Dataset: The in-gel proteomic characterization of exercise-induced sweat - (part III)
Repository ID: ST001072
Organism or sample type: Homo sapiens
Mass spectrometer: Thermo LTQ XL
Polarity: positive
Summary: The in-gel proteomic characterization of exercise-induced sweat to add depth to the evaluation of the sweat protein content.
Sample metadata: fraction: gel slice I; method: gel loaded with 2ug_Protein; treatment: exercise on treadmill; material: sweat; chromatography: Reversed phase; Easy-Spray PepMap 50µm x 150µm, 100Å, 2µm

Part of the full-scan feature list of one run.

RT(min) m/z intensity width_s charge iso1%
16.46 474.221 3.4e4 96 - -
16.46 783.378 2.2e4 110 - -
16.46 753.421 2.1e4 110 - -
16.46 730.371 2.1e4 87 - -
16.46 395.197 2.0e4 82 - -
16.46 782.368 1.8e4 67 - -
16.46 640.350 1.7e4 125 - -
16.46 821.360 1.6e4 52 - -
16.46 881.398 1.5e4 95 - -
16.46 743.802 1.3e4 67 - -
16.46 605.269 1.1e4 102 - -
16.58 788.380 5.0e4 50 1 52
16.58 766.398 4.0e4 64 - -
16.58 668.377 3.6e4 36 - -
16.58 711.832 3.3e4 110 - -
16.58 653.408 3.1e4 29 - -
16.58 670.802 2.6e4 122 2 47
16.58 1420.652 2.5e4 95 - -
16.58 733.311 2.1e4 82 - -
16.58 667.367 1.7e4 36 - -
16.58 909.397 1.4e4 67 - -
16.58 924.356 1.3e4 57 - -
16.58 428.994 1.0e4 157 - -
16.70 365.233 5.2e4 103 - -
16.70 373.280 2.3e4 50 - -
16.70 575.277 2.0e4 100 - -
16.70 804.352 1.7e4 57 1 70
16.70 795.405 1.6e4 82 - -
16.70 617.797 1.3e4 89 - -
16.70 690.361 9.6e3 64 - -
16.82 583.287 3.4e4 137 - -
16.82 355.269 2.9e4 50 - -
16.82 675.310 2.1e4 117 2 74
16.82 939.218 2.0e4 102 - -
16.82 695.267 1.8e4 107 - -
16.82 559.098 1.2e4 88 - -
16.94 604.266 4.3e4 130 - -
16.94 692.635 2.8e4 36 3 74
16.94 683.353 2.5e4 87 - -
16.94 474.556 2.3e4 43 - -
16.94 432.264 1.5e4 65 - -
16.94 809.404 1.3e4 50 - -
16.94 1443.640 1.2e4 89 - -
16.94 518.336 1.1e4 70 - -
17.07 497.318 1.7e4 135 - -
17.07 723.351 1.5e4 95 - -
17.07 477.278 1.4e4 87 - -
17.07 604.217 1.2e4 79 - -
17.18 626.248 3.7e4 95 - -
17.18 620.230 3.6e4 65 - -
17.18 701.369 3.5e4 93 1 40
17.18 1421.655 1.6e4 102 - -
17.18 606.242 9.6e3 80 - -
17.30 553.274 4.8e4 134 - -
17.30 670.300 4.0e4 114 - -
17.30 598.247 3.9e4 116 1 26
17.30 809.261 3.7e4 65 - -
17.30 704.331 2.8e4 129 - -
17.30 539.287 1.7e4 134 - -
17.30 390.197 1.7e4 99 - -
17.30 381.210 1.7e4 72 - -
17.30 400.265 1.4e4 87 - -
17.30 791.256 1.3e4 71 - -
17.30 614.220 1.3e4 72 - -
17.41 581.273 1.3e4 79 - -
17.41 520.284 8.6e3 63 - -
17.41 418.994 7.2e3 71 - -
17.54 767.271 3.8e4 156 - -
17.54 655.282 3.8e4 127 - -
17.54 803.243 3.0e4 158 - -
17.54 689.250 2.9e4 136 - -
17.54 569.247 2.8e4 178 - -
17.54 728.428 1.7e4 85 - -
17.54 705.222 1.6e4 87 - -
17.54 495.252 1.6e4 79 - -
17.54 753.304 1.5e4 70 - -
17.54 636.203 1.3e4 65 - -
17.66 675.401 2.2e4 149 - -
17.66 775.287 2.1e4 135 - -
17.66 584.260 1.7e4 107 - -
17.66 554.278 1.5e4 87 - -
17.66 403.248 1.5e4 98 - -
17.66 597.255 1.5e4 58 - -
17.78 431.260 6.1e4 193 - -
17.78 808.404 3.3e4 114 - -
17.78 682.231 1.7e4 106 - -
17.78 776.411 1.1e4 120 - -
17.78 513.312 9.9e3 57 - -
17.89 465.734 5.9e4 62 2 48
17.89 455.731 5.2e4 70 - -
17.89 951.419 4.5e4 70 - -
17.89 476.725 4.5e4 56 2 31
17.89 1060.417 4.2e4 48 1 45
17.89 911.459 4.2e4 62 - -
17.89 443.260 3.9e4 62 - -
17.89 540.312 3.3e4 35 - -
17.89 590.331 3.2e4 142 - -
17.89 726.313 2.6e4 50 - -
17.89 850.405 2.5e4 49 - -
17.89 377.181 2.5e4 55 - -
17.89 523.286 2.4e4 77 - -
17.89 526.260 2.3e4 27 - -
17.89 968.409 2.2e4 42 - -
17.89 481.702 2.0e4 48 - -
17.89 961.390 2.0e4 55 - -
17.89 374.239 2.0e4 223 - -
17.89 599.276 1.9e4 113 - -
17.89 656.342 1.9e4 55 - -
17.89 942.420 1.8e4 70 - -
17.89 368.192 1.6e4 85 - -
17.89 690.254 1.2e4 78 - -
17.99 466.722 2.9e4 62 2 44
17.99 684.338 2.6e4 55 - -
17.99 998.374 2.4e4 41 - -
17.99 554.292 1.9e4 49 - -
17.99 579.323 1.7e4 143 - -
17.99 577.124 1.4e4 70 - -
18.12 694.347 5.3e4 70 1 40
18.12 984.417 3.6e4 48 - -
18.12 530.327 3.2e4 208 - -
18.12 444.708 2.6e4 48 - -
18.12 351.129 2.5e4 35 - -
18.12 367.208 1.1e4 156 - -
18.24 639.311 5.7e4 193 1 33
18.24 385.218 3.3e4 156 - -
18.24 710.343 2.0e4 150 - -
18.24 625.323 2.0e4 127 - -
18.24 531.347 1.8e4 79 - -
18.24 487.715 1.5e4 77 - -
18.24 459.686 1.5e4 55 - -
18.24 448.193 9.9e3 71 - -
18.36 580.305 2.5e4 92 - -
18.36 460.755 2.3e4 28 - -
18.36 433.718 2.0e4 99 - -
18.36 484.708 1.1e4 55 - -
18.36 768.275 1.1e4 64 - -
18.36 895.380 1.1e4 64 - -
18.36 494.226 9.3e3 42 - -
18.47 722.326 4.6e4 71 - -
18.47 487.367 4.2e4 42 - -
18.47 658.375 1.9e4 93 - -
18.47 401.238 1.7e4 115 - -
18.47 570.272 1.6e4 42 - -
18.47 477.714 1.5e4 62 - -
18.47 587.278 1.5e4 150 - -
18.47 796.329 1.2e4 50 - -
18.59 502.322 6.1e4 138 - -
18.59 715.335 4.5e4 123 1 26
18.59 752.287 2.4e4 86 - -
18.59 1197.547 2.1e4 77 - -
18.59 580.251 2.0e4 157 - -
18.59 611.335 2.0e4 79 - -
18.59 763.291 1.8e4 57 - -
18.59 850.308 1.7e4 93 - -
18.59 765.358 1.4e4 57 - -
18.59 633.314 1.3e4 72 - -
18.59 432.263 1.2e4 86 - -
18.70 742.331 4.6e4 93 1 48
18.70 729.295 3.6e4 86 - -
18.70 731.308 2.1e4 42 - -
18.70 765.274 1.4e4 116 - -
18.70 667.312 8.5e3 42 - -
18.82 736.314 4.2e4 86 - -
18.82 828.325 2.1e4 64 - -
18.82 656.283 1.3e4 127 - -
18.82 416.034 9.3e3 51 - -
19.07 730.304 4.7e4 123 - -
19.07 766.279 1.5e4 87 - -
19.19 999.482 4.6e4 58 - -
19.19 1166.473 4.5e4 36 - -
19.19 711.381 4.4e4 36 - -
19.19 354.140 3.4e4 29 - -
19.19 774.306 2.5e4 138 - -
19.19 588.238 1.7e4 44 - -
19.31 416.260 6.0e4 51 - -
19.31 583.739 5.3e4 36 2 58
19.31 555.760 4.6e4 44 - -
19.31 739.371 4.2e4 73 - -
19.31 1152.476 3.9e4 36 1 75
19.31 496.286 3.6e4 51 - -
19.31 895.422 2.6e4 44 - -
19.31 1172.486 1.9e4 44 - -
19.31 359.239 1.9e4 29 - -
19.31 758.296 1.8e4 123 - -
19.31 1015.477 1.8e4 94 - -
19.31 1157.552 1.7e4 79 - -
19.31 443.223 1.7e4 37 - -
19.31 1086.516 1.4e4 87 - -
19.31 373.134 1.3e4 58 - -
19.31 503.325 1.3e4 123 - -
19.31 1011.453 1.2e4 58 - -
19.31 796.395 1.2e4 65 - -
19.31 445.056 1.1e4 101 - -
19.43 601.514 4.5e4 22 - -
19.43 601.264 3.4e4 30 2 72
19.43 944.442 2.2e4 87 1 42
19.43 577.123 1.3e4 111 - -
19.43 393.228 9.5e3 58 - -
19.55 741.309 2.6e4 123 - -
19.55 873.407 1.8e4 96 1 49
